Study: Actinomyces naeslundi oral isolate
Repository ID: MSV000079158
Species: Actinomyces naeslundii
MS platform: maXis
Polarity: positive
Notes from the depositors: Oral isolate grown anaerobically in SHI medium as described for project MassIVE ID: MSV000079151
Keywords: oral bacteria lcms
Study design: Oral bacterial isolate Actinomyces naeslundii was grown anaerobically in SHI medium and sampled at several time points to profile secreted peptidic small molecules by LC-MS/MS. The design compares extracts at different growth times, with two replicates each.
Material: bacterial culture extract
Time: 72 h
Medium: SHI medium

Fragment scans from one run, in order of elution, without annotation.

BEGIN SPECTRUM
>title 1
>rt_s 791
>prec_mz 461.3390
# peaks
461.338	100.0
459.317	32.7
459.114	12.8
191.057	12.7
458.386	12.2
204.082	11.6
420.087	10.6
228.071	9.8
419.340	9.8
129.990	9.6
226.948	9.6
388.304	9.6
459.228	9.6
421.311	9.1
END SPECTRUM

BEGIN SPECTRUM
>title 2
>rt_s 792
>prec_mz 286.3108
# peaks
286.308	100.0
284.294	62.0
226.945	12.0
238.253	10.4
217.112	9.3
284.146	9.1
272.135	8.4
134.999	8.3
227.008	8.3
268.268	8.3
270.116	7.1
268.102	6.7
269.234	5.9
216.784	4.9
END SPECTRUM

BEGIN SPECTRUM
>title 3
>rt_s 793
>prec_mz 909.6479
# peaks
909.646	100.0
372.161	9.0
243.203	8.9
907.748	8.9
325.150	8.8
493.418	8.8
629.482	8.6
375.968	8.3
403.169	8.2
509.331	8.2
236.059	8.1
242.930	7.9
554.472	7.9
359.207	7.8
END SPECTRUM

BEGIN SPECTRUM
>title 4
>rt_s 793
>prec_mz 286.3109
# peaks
286.309	100.0
284.295	55.3
216.927	10.3
126.130	9.6
203.012	9.6
183.087	8.8
177.110	8.4
268.304	8.4
218.887	8.3
107.971	7.4
217.103	7.2
282.351	6.5
239.148	6.4
217.200	6.2
END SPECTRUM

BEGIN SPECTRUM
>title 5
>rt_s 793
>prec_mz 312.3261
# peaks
312.324	100.0
214.219	10.4
135.113	9.9
102.093	8.7
159.968	8.5
226.957	8.2
298.159	8.2
291.894	7.7
271.971	7.6
282.130	7.6
211.993	7.1
310.151	7.1
158.963	6.8
172.174	6.6
END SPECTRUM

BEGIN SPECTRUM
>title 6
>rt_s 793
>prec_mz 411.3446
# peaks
411.343	100.0
184.074	19.7
301.141	12.1
247.139	9.4
365.347	9.3
169.122	9.2
274.039	9.2
373.264	8.5
391.306	8.5
269.224	8.0
246.126	7.7
229.136	7.3
201.131	7.2
158.963	7.0
END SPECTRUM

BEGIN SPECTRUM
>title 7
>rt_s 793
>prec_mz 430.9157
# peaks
226.950	100.0
158.965	33.1
429.265	17.1
113.057	14.5
241.109	12.6
388.269	12.2
362.928	12.0
164.141	11.1
227.887	10.9
428.422	10.7
391.298	10.5
393.279	10.5
371.152	10.0
294.938	9.6
END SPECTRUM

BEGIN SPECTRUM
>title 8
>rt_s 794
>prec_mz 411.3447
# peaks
411.344	100.0
301.142	69.6
171.003	17.5
382.265	17.5
124.995	15.6
245.228	14.8
132.989	13.8
226.942	13.8
117.051	13.2
302.135	12.7
409.279	12.2
179.177	11.9
186.222	11.1
367.301	11.1
END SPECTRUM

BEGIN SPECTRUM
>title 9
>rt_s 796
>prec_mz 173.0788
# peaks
173.078	100.0
135.053	13.5
159.093	11.3
160.102	10.2
158.086	9.3
134.092	8.4
145.076	5.5
END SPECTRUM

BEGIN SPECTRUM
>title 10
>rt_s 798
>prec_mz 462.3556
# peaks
462.353	100.0
459.328	6.6
166.085	5.2
135.020	3.8
200.950	3.7
459.398	3.7
460.327	3.7
242.849	3.6
265.965	3.6
95.085	3.5
369.352	3.4
184.893	3.4
136.117	3.3
383.682	3.3
END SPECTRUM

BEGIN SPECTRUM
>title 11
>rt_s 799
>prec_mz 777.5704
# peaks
777.568	100.0
773.577	18.3
200.953	10.1
128.955	9.1
488.924	9.0
774.666	8.6
471.240	8.5
250.170	8.2
773.660	8.2
123.940	8.1
386.353	7.7
774.589	7.7
446.901	7.6
136.112	7.5
END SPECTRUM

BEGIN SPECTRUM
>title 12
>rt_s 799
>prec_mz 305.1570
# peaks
305.156	100.0
303.229	13.6
135.004	9.5
255.277	9.2
204.090	8.0
303.170	7.8
165.088	7.5
215.044	7.2
229.070	6.3
303.135	6.0
END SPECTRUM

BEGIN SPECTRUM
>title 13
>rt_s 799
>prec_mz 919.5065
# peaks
471.247	100.0
472.248	32.2
475.386	15.2
473.243	14.1
226.948	3.4
476.387	3.0
END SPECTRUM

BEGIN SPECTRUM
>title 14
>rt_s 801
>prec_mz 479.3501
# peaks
479.350	100.0
477.335	49.5
476.422	20.5
440.213	14.4
476.524	14.4
226.253	12.6
459.315	11.6
343.263	11.2
437.288	11.2
150.131	10.3
419.349	10.3
272.923	10.1
434.298	10.0
476.480	10.0
END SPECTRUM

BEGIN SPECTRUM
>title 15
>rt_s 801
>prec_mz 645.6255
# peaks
334.308	100.0
150.127	39.7
642.599	21.0
335.312	19.3
643.435	18.2
643.590	15.4
135.002	14.6
644.012	12.7
216.924	10.7
643.505	10.0
136.105	9.7
227.956	9.4
642.525	9.2
473.085	8.7
END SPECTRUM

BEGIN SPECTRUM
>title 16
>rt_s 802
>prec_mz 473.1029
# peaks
471.103	100.0
473.102	59.7
172.116	45.6
116.053	30.6
471.245	30.1
135.004	27.5
470.474	18.9
270.978	16.5
173.119	11.8
470.377	11.0
336.923	10.7
471.481	10.7
346.349	8.9
164.150	8.3
END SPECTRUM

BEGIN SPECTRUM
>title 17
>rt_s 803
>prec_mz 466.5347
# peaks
466.534	100.0
464.356	23.7
172.116	11.2
463.498	7.1
272.247	6.8
187.152	6.7
212.008	6.4
242.284	6.4
318.007	6.4
408.305	6.1
129.988	5.9
426.281	5.9
224.094	5.7
262.939	5.7
END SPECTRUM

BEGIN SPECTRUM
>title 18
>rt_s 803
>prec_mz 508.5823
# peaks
508.579	100.0
506.468	22.6
505.452	11.5
506.372	11.0
506.558	9.7
490.413	8.5
258.275	7.9
150.129	7.6
356.143	7.6
242.189	7.2
270.981	7.2
132.991	6.8
243.175	6.5
152.951	6.4
END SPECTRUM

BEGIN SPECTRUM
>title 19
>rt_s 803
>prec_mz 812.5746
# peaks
150.127	100.0
184.074	15.3
151.132	10.7
135.106	4.2
END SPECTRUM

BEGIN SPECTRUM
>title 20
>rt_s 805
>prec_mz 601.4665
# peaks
601.465	100.0
599.482	17.3
150.126	7.9
415.061	5.2
200.954	5.0
511.375	4.7
226.953	4.5
357.064	3.8
512.388	3.3
368.256	3.0
449.341	3.0
464.916	3.0
173.121	3.0
518.961	3.0
END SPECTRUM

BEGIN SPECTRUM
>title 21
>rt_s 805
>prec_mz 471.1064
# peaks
471.104	100.0
172.115	42.6
116.052	26.7
469.456	11.2
200.951	10.2
468.458	8.6
429.274	8.4
469.385	8.0
468.538	7.9
336.926	6.6
174.112	6.5
469.346	5.1
400.349	4.7
113.097	4.6
END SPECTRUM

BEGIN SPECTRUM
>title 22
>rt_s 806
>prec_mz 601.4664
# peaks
601.463	100.0
599.481	16.3
512.382	8.9
568.466	6.0
216.195	5.7
334.029	5.5
206.140	5.1
200.964	5.0
185.137	4.9
543.411	4.9
156.140	4.8
250.167	4.8
90.980	4.7
464.853	4.7
END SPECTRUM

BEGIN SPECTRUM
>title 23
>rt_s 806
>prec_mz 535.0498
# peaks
471.105	100.0
473.102	57.2
172.114	52.1
472.106	24.0
116.052	18.6
282.279	15.9
173.117	12.2
474.103	12.0
286.034	9.3
284.289	9.2
533.491	8.9
300.290	6.9
475.092	6.7
532.481	6.6
END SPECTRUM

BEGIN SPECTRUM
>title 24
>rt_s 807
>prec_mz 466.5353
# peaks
466.533	100.0
464.357	21.4
463.357	7.2
242.283	5.5
464.429	4.1
149.130	3.5
175.957	3.5
215.251	3.4
332.196	3.2
296.115	3.1
421.340	3.1
447.296	3.1
427.152	3.0
427.273	2.9
END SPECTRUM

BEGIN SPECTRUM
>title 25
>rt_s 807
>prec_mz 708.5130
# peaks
663.451	100.0
495.266	93.6
708.506	74.3
496.268	61.6
551.328	59.4
664.452	48.1
150.128	35.3
552.337	33.9
607.380	30.4
608.397	21.9
439.207	18.6
185.140	18.2
226.952	16.4
662.382	16.4
END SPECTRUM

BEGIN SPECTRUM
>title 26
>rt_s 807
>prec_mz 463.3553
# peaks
463.353	100.0
461.338	21.2
460.373	11.2
326.892	7.7
461.389	7.7
172.114	7.1
422.353	6.4
243.721	6.2
212.242	6.1
270.319	5.9
297.260	5.8
424.106	5.6
461.286	5.6
226.951	5.3
END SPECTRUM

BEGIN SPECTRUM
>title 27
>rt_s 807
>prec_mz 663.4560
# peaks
624.275	100.0
495.265	94.8
663.457	65.2
439.203	55.5
626.274	43.2
383.139	36.7
552.333	34.4
607.386	34.4
551.324	29.4
660.603	24.8
150.129	22.5
661.436	22.5
625.277	21.8
661.618	20.5
END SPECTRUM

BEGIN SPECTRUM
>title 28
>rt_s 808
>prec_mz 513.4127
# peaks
513.411	100.0
510.562	8.4
155.152	3.6
511.559	3.4
511.513	3.1
313.177	2.9
257.274	2.6
283.308	2.5
473.297	2.4
186.080	2.3
228.113	2.2
255.291	2.2
203.191	2.2
121.098	2.0
END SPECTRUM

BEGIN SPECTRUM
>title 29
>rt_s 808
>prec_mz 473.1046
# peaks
471.105	100.0
473.101	68.2
470.389	36.4
172.115	29.6
174.112	17.8
116.053	13.7
200.950	12.1
471.387	11.0
430.309	7.8
471.241	7.3
223.177	6.7
337.268	6.2
205.119	6.1
377.312	6.0
END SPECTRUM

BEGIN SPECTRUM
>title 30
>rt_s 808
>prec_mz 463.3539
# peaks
463.355	100.0
461.341	21.2
460.321	8.0
260.945	6.6
200.953	6.4
139.112	5.8
337.188	5.4
227.185	5.3
286.034	5.3
352.147	5.3
396.419	5.0
352.808	4.9
417.320	4.8
195.061	4.8
END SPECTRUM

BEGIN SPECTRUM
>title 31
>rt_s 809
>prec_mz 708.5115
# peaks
663.456	100.0
495.267	85.8
551.330	63.0
708.505	63.0
664.450	37.8
607.389	27.9
439.199	24.8
173.078	23.1
496.268	21.2
150.130	17.9
608.396	17.6
665.466	14.0
383.136	13.9
552.344	13.0
END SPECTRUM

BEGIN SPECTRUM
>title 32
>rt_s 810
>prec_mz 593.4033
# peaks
593.401	100.0
481.275	14.2
482.280	10.3
591.571	8.2
184.889	5.8
590.466	5.6
591.459	5.6
150.127	5.4
591.394	5.1
554.425	4.5
590.566	4.5
151.130	4.4
171.061	4.2
235.082	4.0
END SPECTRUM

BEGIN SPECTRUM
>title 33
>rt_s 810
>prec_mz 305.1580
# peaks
305.157	100.0
303.187	11.3
303.163	6.1
281.064	5.4
303.135	4.5
END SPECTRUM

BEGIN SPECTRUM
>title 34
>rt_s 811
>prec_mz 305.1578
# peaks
305.158	100.0
303.139	8.3
93.020	8.0
290.183	7.6
285.032	5.3
262.172	4.3
212.240	4.0
END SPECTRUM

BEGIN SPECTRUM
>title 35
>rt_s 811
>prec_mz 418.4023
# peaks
418.401	100.0
216.919	35.8
293.173	35.5
226.950	31.0
149.023	29.2
135.125	18.8
123.938	16.7
150.128	16.2
181.092	16.0
175.151	15.7
119.092	15.0
185.129	14.5
241.208	14.5
388.712	14.0
END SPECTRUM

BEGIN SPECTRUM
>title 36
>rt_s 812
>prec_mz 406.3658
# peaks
406.364	100.0
184.073	10.1
152.023	10.0
270.978	6.6
345.349	6.1
322.957	5.1
345.297	4.9
163.153	4.7
264.268	4.4
150.131	4.1
149.135	4.0
269.227	3.7
252.865	3.5
155.087	3.3
END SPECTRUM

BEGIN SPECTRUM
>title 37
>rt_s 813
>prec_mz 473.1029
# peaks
471.104	100.0
473.103	90.9
172.115	40.4
116.052	20.7
173.118	7.2
270.981	6.2
268.023	5.9
471.397	5.6
174.110	5.6
288.037	5.1
407.359	5.0
200.953	4.8
470.470	4.5
406.362	4.4
END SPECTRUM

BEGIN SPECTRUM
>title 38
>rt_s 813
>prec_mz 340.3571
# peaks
340.356	100.0
338.341	20.0
107.086	13.8
151.132	12.9
268.268	12.3
296.289	12.3
150.127	11.9
121.101	11.0
135.002	10.6
130.160	9.9
185.169	9.9
338.241	9.9
322.321	9.7
266.169	9.5
END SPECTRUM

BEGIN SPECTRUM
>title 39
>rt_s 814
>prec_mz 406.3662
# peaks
406.364	100.0
184.074	24.8
135.007	23.6
135.080	14.7
337.279	14.7
167.990	13.8
184.888	13.5
229.898	13.3
239.185	13.3
221.133	12.6
270.985	12.6
366.352	12.6
214.172	12.2
241.190	11.7
END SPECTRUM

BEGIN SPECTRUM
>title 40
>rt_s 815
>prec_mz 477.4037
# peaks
477.404	100.0
282.280	12.5
475.320	12.0
475.097	10.2
270.976	5.9
425.074	5.0
439.286	4.9
145.104	4.8
196.133	4.8
256.266	4.8
135.001	4.8
309.208	4.5
288.034	4.3
308.288	4.2
END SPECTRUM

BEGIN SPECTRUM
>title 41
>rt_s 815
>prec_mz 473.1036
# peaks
471.104	100.0
473.103	76.8
172.115	62.2
270.975	13.4
167.995	12.6
429.302	11.3
286.036	11.1
116.050	10.2
257.935	10.0
279.891	9.6
471.333	9.6
204.088	8.8
470.385	8.8
117.057	8.1
END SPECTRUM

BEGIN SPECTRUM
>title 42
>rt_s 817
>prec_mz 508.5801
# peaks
441.296	100.0
508.578	98.0
442.298	31.7
506.465	14.5
443.297	9.5
465.367	9.4
256.264	9.2
506.407	8.3
464.361	6.9
471.245	6.1
239.961	5.9
469.334	5.6
254.288	5.4
462.397	5.3
END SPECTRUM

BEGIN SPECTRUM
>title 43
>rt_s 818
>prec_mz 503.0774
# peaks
463.355	100.0
461.336	45.1
464.357	24.1
501.417	21.0
465.364	12.7
459.331	10.8
465.329	8.6
500.514	8.2
462.343	8.0
200.947	7.7
190.062	7.4
142.087	7.0
427.239	6.9
449.083	6.8
END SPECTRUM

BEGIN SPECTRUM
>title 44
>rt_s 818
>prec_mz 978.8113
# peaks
560.502	100.0
561.504	37.7
441.298	28.9
172.108	7.8
443.309	5.3
587.064	5.2
561.414	5.2
562.502	5.2
646.766	5.1
585.076	4.9
444.321	4.7
707.910	4.4
759.447	4.4
294.941	4.3
END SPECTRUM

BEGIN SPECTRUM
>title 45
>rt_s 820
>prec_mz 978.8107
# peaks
560.499	100.0
561.503	28.4
441.299	19.8
562.503	8.0
584.200	6.9
442.300	6.0
216.920	5.6
645.451	5.5
371.186	5.4
838.695	5.3
655.868	5.0
106.966	4.9
226.947	4.8
456.128	4.7
END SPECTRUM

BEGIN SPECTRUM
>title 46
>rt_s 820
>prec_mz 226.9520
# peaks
184.212	100.0
143.961	90.4
142.936	81.0
212.109	73.8
225.018	73.8
111.080	72.6
211.116	71.4
225.105	67.8
184.090	66.7
114.956	65.5
210.116	60.7
100.110	57.1
208.168	55.9
125.093	54.7
END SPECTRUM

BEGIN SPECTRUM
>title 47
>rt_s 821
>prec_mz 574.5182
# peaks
441.298	100.0
574.521	43.3
442.290	25.9
533.467	16.8
150.132	15.8
151.135	15.6
256.069	14.8
392.306	14.2
370.872	13.8
530.444	13.8
287.173	13.3
278.173	12.9
355.967	12.7
136.112	12.5
END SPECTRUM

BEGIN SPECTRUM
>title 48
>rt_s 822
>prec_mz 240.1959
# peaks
240.197	100.0
181.155	17.6
125.095	6.6
176.150	6.3
107.086	6.2
224.125	6.2
142.156	5.7
238.253	5.7
163.150	5.5
182.162	5.5
180.176	5.4
121.070	5.3
173.084	5.3
126.099	5.1
END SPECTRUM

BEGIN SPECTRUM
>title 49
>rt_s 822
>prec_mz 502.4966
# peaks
463.351	100.0
502.497	85.1
464.356	61.3
461.338	53.8
462.347	29.2
459.319	25.0
499.416	20.3
442.304	19.2
500.419	18.6
200.953	15.8
210.001	15.3
459.181	13.6
243.946	13.4
160.969	13.2
END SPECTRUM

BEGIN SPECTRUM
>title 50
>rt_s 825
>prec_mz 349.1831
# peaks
349.184	100.0
263.178	13.3
337.155	12.9
307.266	12.4
318.118	12.4
347.164	12.4
347.205	11.2
305.100	10.8
164.138	10.1
151.049	8.7
268.033	7.8
347.316	7.8
312.064	6.5
333.289	6.1
END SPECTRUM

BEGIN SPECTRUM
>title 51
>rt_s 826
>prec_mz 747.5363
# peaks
679.550	100.0
680.548	30.3
135.004	28.5
150.126	17.5
681.563	16.8
379.280	16.6
200.954	16.4
745.490	14.8
147.123	13.1
208.102	12.2
153.057	12.0
336.932	11.9
725.803	11.9
618.555	11.3
END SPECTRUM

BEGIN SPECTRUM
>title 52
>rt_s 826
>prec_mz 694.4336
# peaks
424.137	100.0
694.432	58.9
426.133	32.4
560.495	24.0
150.127	23.4
398.169	15.7
425.141	15.6
691.453	15.0
423.930	13.0
397.152	10.8
151.133	10.1
691.511	10.1
172.119	9.9
669.109	9.9
END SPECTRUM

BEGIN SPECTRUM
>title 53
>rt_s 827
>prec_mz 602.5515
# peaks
150.127	100.0
602.549	70.7
600.547	31.5
600.480	22.1
599.475	16.7
559.556	12.3
466.519	11.4
398.937	10.8
559.499	10.8
226.948	10.3
354.163	10.1
395.894	10.1
397.122	10.1
585.529	10.1
END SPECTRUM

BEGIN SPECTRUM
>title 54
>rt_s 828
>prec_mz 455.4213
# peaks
199.182	100.0
217.190	44.0
156.138	38.8
455.424	26.2
143.118	15.7
157.138	15.2
453.423	12.8
413.263	12.1
453.362	12.0
143.088	11.0
452.346	9.8
417.304	9.7
452.374	9.7
452.425	9.6
END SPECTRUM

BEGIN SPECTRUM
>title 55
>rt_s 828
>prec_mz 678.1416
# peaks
206.010	100.0
678.138	43.5
379.151	32.9
150.126	30.4
172.116	24.1
676.286	22.8
116.056	22.6
676.579	18.8
156.137	16.8
270.973	16.4
475.040	16.4
237.983	15.1
299.914	15.1
207.009	14.1
END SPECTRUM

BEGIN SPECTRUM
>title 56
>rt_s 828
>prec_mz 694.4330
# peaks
424.139	100.0
694.431	73.4
426.138	28.4
425.146	27.2
691.517	14.9
396.152	13.3
226.948	13.2
150.126	13.0
151.128	12.5
368.072	7.8
368.133	7.7
560.491	7.6
236.169	7.5
393.119	7.2
END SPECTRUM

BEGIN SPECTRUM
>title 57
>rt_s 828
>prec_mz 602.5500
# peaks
150.128	100.0
602.549	29.9
600.477	11.5
600.548	7.8
301.198	7.5
541.428	7.2
136.111	7.1
599.476	6.5
600.446	6.3
151.129	5.4
185.118	4.7
129.988	4.6
226.948	4.6
598.993	4.6
END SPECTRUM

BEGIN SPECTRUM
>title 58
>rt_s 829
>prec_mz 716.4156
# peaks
716.413	100.0
150.127	32.1
336.932	25.2
264.266	24.3
158.963	20.4
135.007	18.8
415.238	18.6
714.637	15.1
156.142	12.9
200.952	12.2
217.112	12.1
337.063	12.1
102.093	11.5
239.973	11.2
END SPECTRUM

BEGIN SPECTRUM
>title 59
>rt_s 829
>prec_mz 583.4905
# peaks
583.489	100.0
580.588	32.5
150.128	22.3
381.127	20.4
581.483	15.2
543.461	14.9
328.316	14.3
116.056	13.4
580.478	13.4
581.432	12.6
162.036	10.7
282.282	10.7
541.422	10.7
173.122	10.5
END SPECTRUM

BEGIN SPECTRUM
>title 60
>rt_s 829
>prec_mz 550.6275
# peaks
550.627	100.0
548.509	28.8
492.556	27.0
547.522	20.2
505.445	19.8
511.395	17.1
509.373	16.2
270.990	16.0
268.294	15.5
482.367	14.4
487.908	13.9
218.110	13.7
344.869	13.3
374.919	13.3
END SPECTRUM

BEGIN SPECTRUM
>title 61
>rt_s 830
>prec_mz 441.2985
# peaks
439.377	100.0
441.297	67.4
282.274	6.0
439.296	5.7
197.979	5.2
257.229	4.7
314.272	4.5
267.994	4.4
284.213	4.4
423.361	4.3
98.103	4.2
438.359	4.2
175.114	4.2
373.183	4.1
END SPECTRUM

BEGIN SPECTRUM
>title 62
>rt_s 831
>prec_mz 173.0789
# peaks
173.078	100.0
159.093	22.8
135.105	14.1
145.080	13.2
160.094	13.0
133.078	9.6
147.094	8.9
158.106	8.0
160.961	6.8
171.087	5.9
END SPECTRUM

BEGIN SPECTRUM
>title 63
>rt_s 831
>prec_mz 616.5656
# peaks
616.562	100.0
150.127	53.4
613.458	14.9
614.555	13.2
310.314	12.4
614.482	8.9
546.285	7.6
285.822	7.1
326.180	6.4
576.520	6.3
151.137	6.2
175.963	6.2
190.035	6.2
216.930	6.2
END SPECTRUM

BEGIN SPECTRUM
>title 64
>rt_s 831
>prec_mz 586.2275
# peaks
586.226	100.0
583.492	83.5
584.506	55.3
136.112	43.6
172.117	42.5
150.128	39.9
383.128	38.5
381.134	35.0
353.154	33.3
542.456	28.5
544.449	27.1
197.137	26.5
583.436	26.2
545.479	23.4
END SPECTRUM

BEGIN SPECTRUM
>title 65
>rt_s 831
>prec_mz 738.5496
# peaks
738.542	100.0
150.130	24.8
158.962	18.7
226.956	16.2
735.513	14.5
735.469	14.0
720.547	12.2
736.500	11.7
736.567	10.7
291.156	10.6
309.310	9.9
116.055	9.7
672.919	9.7
151.125	9.6
END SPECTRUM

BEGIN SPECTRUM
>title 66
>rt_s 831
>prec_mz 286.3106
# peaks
286.308	100.0
149.019	10.3
218.922	10.2
268.261	9.6
284.295	8.8
218.107	6.4
268.310	6.4
217.115	6.2
240.171	6.2
160.084	5.8
216.910	4.3
END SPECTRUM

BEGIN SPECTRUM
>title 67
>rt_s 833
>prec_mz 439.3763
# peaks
439.373	100.0
437.357	13.3
437.231	12.0
216.919	11.0
184.165	10.3
322.264	8.9
227.143	8.5
299.246	8.2
185.159	7.9
171.110	7.5
437.489	7.5
232.899	7.2
306.900	7.0
419.332	7.0
END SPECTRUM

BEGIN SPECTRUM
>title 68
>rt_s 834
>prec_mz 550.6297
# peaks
550.625	100.0
548.516	33.5
511.385	27.7
510.233	16.3
508.545	15.2
301.094	14.9
259.193	12.6
454.430	11.7
513.403	11.3
483.319	10.8
547.339	10.8
150.127	10.5
135.002	10.3
507.339	10.3
END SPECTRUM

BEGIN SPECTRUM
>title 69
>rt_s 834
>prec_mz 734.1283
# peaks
150.127	100.0
226.959	36.9
732.538	35.9
172.115	30.4
732.379	29.4
731.529	27.8
217.108	20.4
136.107	20.1
421.883	20.1
128.140	19.7
158.958	19.1
462.877	19.1
730.572	19.1
540.891	18.8
END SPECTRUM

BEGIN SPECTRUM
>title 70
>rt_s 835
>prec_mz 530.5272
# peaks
530.528	100.0
527.425	28.6
528.443	26.1
528.521	22.9
150.125	22.4
226.954	20.9
109.097	18.4
464.342	16.6
270.972	14.5
310.308	14.1
528.371	12.9
463.391	11.6
512.517	11.1
394.892	10.7
END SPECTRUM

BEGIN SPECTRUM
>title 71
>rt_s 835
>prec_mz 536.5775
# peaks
536.574	100.0
282.278	46.3
534.504	44.8
533.487	32.2
150.129	27.2
284.291	21.5
240.023	17.3
252.875	16.8
270.978	16.3
534.590	16.3
121.105	16.1
200.953	15.8
492.543	15.8
497.374	15.6
END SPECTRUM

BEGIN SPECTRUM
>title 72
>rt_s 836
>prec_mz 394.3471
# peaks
394.346	100.0
323.262	13.5
134.095	10.3
261.138	6.2
90.976	6.1
327.001	5.7
335.206	5.4
150.065	5.2
392.245	5.1
392.312	4.9
135.101	4.8
133.110	4.6
392.354	4.5
252.170	4.4
END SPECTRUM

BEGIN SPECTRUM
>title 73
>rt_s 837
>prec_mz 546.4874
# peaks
546.490	100.0
150.126	34.6
544.495	31.1
543.365	18.1
132.989	12.8
505.437	12.3
544.389	12.3
175.952	11.9
543.423	11.9
333.158	11.8
508.451	11.6
484.340	10.9
109.101	10.7
338.153	10.2
END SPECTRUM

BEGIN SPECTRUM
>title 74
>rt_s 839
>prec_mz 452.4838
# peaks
452.482	100.0
228.235	18.0
450.402	13.5
450.324	13.4
256.257	11.2
318.012	8.5
135.002	7.7
206.101	7.6
284.294	7.5
412.983	7.2
437.469	7.2
181.103	7.0
413.270	6.9
419.353	6.9
END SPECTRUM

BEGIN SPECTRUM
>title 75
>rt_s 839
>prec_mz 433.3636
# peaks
433.364	100.0
226.952	51.8
431.386	18.2
227.954	17.7
184.891	13.5
373.351	12.9
430.268	11.4
269.221	11.0
158.963	9.8
376.277	9.8
431.325	9.6
290.963	9.4
311.007	9.2
183.114	8.6
END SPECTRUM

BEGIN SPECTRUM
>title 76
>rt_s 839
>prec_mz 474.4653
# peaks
474.464	100.0
135.004	41.0
310.310	38.5
200.952	27.9
431.344	26.0
137.008	18.1
270.982	17.0
433.347	15.8
472.395	14.8
368.057	14.3
116.054	13.7
311.322	12.9
191.082	12.1
337.279	12.1
END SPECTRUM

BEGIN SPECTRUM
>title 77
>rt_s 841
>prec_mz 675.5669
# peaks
150.129	100.0
675.562	31.0
589.534	27.0
172.115	26.6
260.143	26.6
537.255	26.0
588.535	26.0
234.167	24.1
336.943	22.9
673.646	22.9
299.195	22.6
267.215	21.3
200.959	20.7
158.968	19.8
END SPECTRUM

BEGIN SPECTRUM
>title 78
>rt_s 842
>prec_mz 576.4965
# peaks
576.495	100.0
323.252	26.4
150.127	26.1
283.263	13.1
535.335	11.4
324.259	11.1
494.562	8.7
136.109	8.2
574.446	7.0
574.528	7.0
530.472	6.7
533.311	6.7
135.001	6.6
215.161	6.3
END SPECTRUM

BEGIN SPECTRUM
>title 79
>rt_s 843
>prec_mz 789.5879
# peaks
789.585	100.0
226.949	29.4
787.576	22.8
447.904	21.8
150.128	21.3
588.521	18.8
727.574	18.6
517.892	15.6
786.007	14.5
294.122	14.1
237.183	13.9
697.454	13.6
479.369	12.4
431.280	12.2
END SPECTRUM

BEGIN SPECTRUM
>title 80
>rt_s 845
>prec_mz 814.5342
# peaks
814.537	100.0
150.128	71.3
184.073	39.9
151.131	38.5
792.056	27.4
318.893	22.6
164.143	20.9
746.886	20.6
184.977	20.3
217.102	19.6
468.947	19.6
615.442	19.3
678.496	18.9
226.954	18.2
END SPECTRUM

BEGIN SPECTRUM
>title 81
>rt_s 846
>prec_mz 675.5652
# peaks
675.560	100.0
150.127	67.3
616.566	21.6
151.134	20.2
394.286	19.0
673.575	18.8
673.534	16.6
366.261	15.7
588.528	15.5
394.312	14.9
333.297	14.4
121.127	13.8
193.096	13.6
322.268	13.1
END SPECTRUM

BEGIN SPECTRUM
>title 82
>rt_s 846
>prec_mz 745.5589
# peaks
745.558	100.0
150.127	43.1
116.056	18.2
705.404	15.0
709.380	14.4
151.132	13.3
172.117	12.7
743.619	12.3
589.531	11.3
130.160	9.8
270.970	9.6
272.970	9.0
716.526	9.0
218.111	8.3
END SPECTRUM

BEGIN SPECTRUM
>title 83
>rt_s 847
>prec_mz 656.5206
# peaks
588.531	100.0
150.126	63.6
589.537	40.8
590.543	13.2
135.002	10.1
654.589	9.8
217.106	9.7
283.285	7.6
311.316	7.4
282.283	6.2
120.989	6.0
588.422	5.8
271.135	5.6
391.350	5.5
END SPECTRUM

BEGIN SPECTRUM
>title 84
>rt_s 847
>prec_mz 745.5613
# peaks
745.556	100.0
150.127	39.4
172.115	36.4
173.080	24.4
270.981	23.7
675.608	22.8
472.899	21.8
135.106	20.7
98.986	18.5
709.378	16.0
136.017	15.5
660.172	15.3
439.010	15.0
151.130	14.8
END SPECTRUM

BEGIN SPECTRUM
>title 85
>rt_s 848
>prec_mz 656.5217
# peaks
588.531	100.0
150.128	61.0
589.534	33.6
654.603	13.0
310.309	12.0
590.535	8.9
135.104	8.6
283.281	8.4
615.475	7.7
437.265	7.6
587.547	7.6
167.014	7.5
609.546	7.2
587.588	7.0
END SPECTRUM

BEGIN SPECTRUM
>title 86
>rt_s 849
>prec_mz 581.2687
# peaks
581.267	100.0
172.114	40.5
578.471	23.5
116.054	20.8
541.447	20.1
540.419	19.1
543.296	17.1
579.564	16.6
578.563	16.0
579.496	15.7
579.430	15.1
579.322	15.0
150.128	14.8
432.240	12.8
END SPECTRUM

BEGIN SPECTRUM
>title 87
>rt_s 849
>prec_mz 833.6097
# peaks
833.611	100.0
265.964	18.5
158.960	16.7
172.114	14.8
430.276	14.0
129.988	13.6
150.134	13.6
151.128	13.6
403.326	13.0
831.695	13.0
215.146	12.8
282.053	12.3
367.008	12.3
794.448	12.3
END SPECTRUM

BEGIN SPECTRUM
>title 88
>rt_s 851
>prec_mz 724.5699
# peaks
588.529	100.0
150.128	81.0
724.566	59.5
685.424	45.7
589.535	29.2
722.651	23.6
136.110	20.3
721.528	17.5
722.609	17.1
129.988	16.9
135.104	16.0
590.532	15.4
557.452	14.3
167.173	14.1
END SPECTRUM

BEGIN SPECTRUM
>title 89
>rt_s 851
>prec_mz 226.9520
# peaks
225.143	100.0
167.148	70.6
143.073	58.9
90.976	57.9
167.179	54.9
197.107	50.0
184.083	45.1
98.959	44.1
158.965	44.1
170.081	43.1
185.110	43.1
116.973	42.2
182.076	42.2
210.126	42.2
END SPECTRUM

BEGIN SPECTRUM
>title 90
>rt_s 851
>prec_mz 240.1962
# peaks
240.195	100.0
181.160	11.5
184.104	9.7
111.081	5.7
114.094	5.6
152.120	5.4
173.080	5.0
125.095	4.7
122.106	4.6
146.058	4.5
170.117	4.5
222.188	4.4
180.173	4.3
125.131	3.7
END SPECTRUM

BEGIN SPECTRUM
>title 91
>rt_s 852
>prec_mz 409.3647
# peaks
409.365	100.0
407.355	22.8
283.243	15.2
270.982	13.9
365.926	10.0
173.084	9.6
229.198	9.2
150.134	8.9
243.946	8.9
137.131	8.6
407.200	8.5
196.202	8.1
284.243	8.1
232.216	7.9
END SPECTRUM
